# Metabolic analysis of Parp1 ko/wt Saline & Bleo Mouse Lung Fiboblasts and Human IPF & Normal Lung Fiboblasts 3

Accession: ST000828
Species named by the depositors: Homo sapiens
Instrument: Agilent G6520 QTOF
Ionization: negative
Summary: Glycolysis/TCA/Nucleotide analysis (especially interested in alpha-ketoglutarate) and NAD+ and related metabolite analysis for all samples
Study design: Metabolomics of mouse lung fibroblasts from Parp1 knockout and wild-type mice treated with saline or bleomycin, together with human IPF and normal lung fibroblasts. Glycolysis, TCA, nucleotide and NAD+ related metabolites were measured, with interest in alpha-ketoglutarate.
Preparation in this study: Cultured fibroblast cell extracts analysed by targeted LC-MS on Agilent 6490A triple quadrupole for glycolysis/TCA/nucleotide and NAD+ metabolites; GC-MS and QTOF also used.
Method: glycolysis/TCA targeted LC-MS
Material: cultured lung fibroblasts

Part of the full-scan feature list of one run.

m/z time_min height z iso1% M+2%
581.962 20.33 5.7e2 - - -
329.091 20.33 5.2e2 - - -
176.044 20.34 1.0e3 - - -
1034.990 20.34 6.1e2 - - -
325.019 20.36 1.2e3 - - -
274.053 20.36 1.1e3 - - -
174.990 20.36 6.3e2 - - -
193.053 20.39 8.8e2 - - -
503.270 20.39 5.8e2 - - -
227.202 20.41 5.5e2 - - -
195.032 20.43 6.1e2 - - -
693.971 20.43 5.9e2 - - -
989.006 20.43 5.6e2 - - -
171.140 20.44 9.2e2 - - -
129.091 20.44 6.3e2 - - -
598.155 20.44 5.4e2 - - -
1176.229 20.48 1.0e3 - - -
345.087 20.48 9.1e2 - - -
171.135 20.48 6.0e2 - - -
336.897 20.48 5.7e2 - - -
472.253 20.48 5.2e2 - - -
284.267 20.49 1.0e3 - - -
270.937 20.49 5.4e2 - - -
274.049 20.51 1.3e3 - - -
136.891 20.51 1.2e3 - - -
281.246 20.51 5.9e2 - - -
248.043 20.53 9.7e2 - - -
462.065 20.53 6.7e2 - - -
635.356 20.53 6.3e2 - - -
285.099 20.54 1.1e3 - - -
489.281 20.54 8.8e2 - - -
423.093 20.54 5.1e2 - - -
285.096 20.56 9.5e2 - - -
755.982 20.56 8.9e2 - - -
299.003 20.56 8.2e2 - - -
246.889 20.56 6.8e2 - - -
219.844 20.56 6.0e2 - - -
433.293 20.56 5.3e2 - - -
257.818 20.58 7.5e2 - - -
155.945 20.59 8.5e2 - - -
